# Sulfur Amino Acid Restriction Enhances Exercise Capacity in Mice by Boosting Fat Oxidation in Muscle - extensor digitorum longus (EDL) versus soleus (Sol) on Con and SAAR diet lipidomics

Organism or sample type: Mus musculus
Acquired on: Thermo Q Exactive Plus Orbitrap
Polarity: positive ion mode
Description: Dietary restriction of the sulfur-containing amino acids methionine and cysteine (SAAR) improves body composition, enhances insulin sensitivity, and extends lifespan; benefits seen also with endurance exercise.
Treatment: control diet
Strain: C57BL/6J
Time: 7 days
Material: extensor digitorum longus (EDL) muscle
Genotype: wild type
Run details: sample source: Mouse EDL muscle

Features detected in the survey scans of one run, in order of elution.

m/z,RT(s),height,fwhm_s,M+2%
447.380,619,6.7e5,10,-
494.492,619,6.5e5,10,-
407.387,619,4.0e5,13,-
482.492,619,3.9e5,10,-
679.634,619,3.6e5,10,-
270.279,619,3.4e5,10,-
425.398,619,2.1e5,11,-
467.445,619,1.5e5,17,-
328.320,620,7.4e5,10,-
524.503,620,2.5e5,14,-
715.598,620,2.0e5,11,-
788.543,620,1.9e5,21,-
470.456,620,1.7e5,8,-
898.580,620,1.5e5,30,-
482.456,622,1.0e6,14,-
552.535,622,8.7e5,14,-
860.666,622,7.7e5,10,15
364.214,622,7.5e5,10,-
538.519,622,5.7e5,16,-
361.309,622,4.8e5,79,-
505.415,622,4.3e5,14,-
846.548,622,3.6e5,17,-
798.708,622,2.7e5,13,-
721.584,622,2.4e5,11,-
495.440,622,1.6e5,18,-
561.498,622,1.5e5,11,-
480.425,623,3.3e5,11,-
566.550,623,3.2e5,16,-
786.707,623,2.8e5,10,-
564.534,623,2.5e5,16,-
610.488,623,2.4e5,10,-
566.514,623,1.9e5,16,-
772.692,623,1.8e5,13,-
411.419,623,1.6e5,10,-
552.498,623,1.5e5,27,-
418.310,625,1.1e6,13,-
411.310,625,4.4e5,17,-
382.310,625,3.6e5,9,-
363.325,625,3.5e5,92,-
836.542,625,2.2e5,17,-
370.331,625,2.2e5,14,-
674.483,625,1.8e5,9,-
352.320,625,1.5e5,14,-
291.195,625,1.5e5,11,-
345.278,625,1.5e5,132,-
594.545,625,1.5e5,33,-
428.336,626,9.2e5,13,-
433.292,626,4.5e5,13,-
676.303,626,2.1e5,26,-
351.229,626,1.6e5,9,-
816.640,627,9.1e5,11,14
764.543,627,2.3e5,23,-
346.274,627,2.2e5,9,-
994.588,627,2.0e5,9,-
305.244,629,7.8e5,9,-
557.339,629,4.4e5,9,-
715.634,629,4.3e5,10,-
856.533,629,2.8e5,30,-
425.341,629,2.8e5,72,-
300.289,629,1.8e5,7,-
261.221,629,1.8e5,13,-
331.263,629,1.5e5,21,-
674.287,630,6.1e5,9,-
622.576,630,1.6e5,39,-
702.213,632,1.3e6,9,42
566.462,632,2.2e5,9,-
285.221,633,1.0e6,11,-
373.309,633,7.3e5,69,-
485.431,633,7.1e5,10,-
431.384,633,4.0e5,10,-
568.191,633,3.9e5,9,25
473.431,633,1.9e5,9,-
857.536,633,1.5e5,31,-
772.614,634,1.0e6,10,12
709.680,634,9.8e5,11,13
375.325,634,8.9e5,86,-
365.232,634,4.9e5,10,-
408.308,634,3.5e5,10,-
346.295,634,3.5e5,9,-
351.250,634,2.5e5,9,-
459.415,634,2.4e5,9,-
359.294,634,2.0e5,110,-
436.399,634,1.9e5,10,-
383.242,636,6.3e5,10,-
405.225,636,5.7e5,10,-
407.279,636,5.2e5,10,-
540.498,636,4.1e5,21,-
688.499,636,3.5e5,10,-
820.520,636,3.5e5,10,22
306.276,636,2.0e5,8,-
371.294,636,1.9e5,136,-
523.472,636,1.9e5,21,-
317.283,636,1.7e5,68,-
424.238,636,1.7e5,7,-
448.414,636,1.6e5,49,-
409.403,636,1.6e5,11,-
421.403,636,1.5e5,10,-
665.597,637,3.6e5,14,-
341.160,637,2.9e5,10,-
259.169,637,1.9e5,13,-
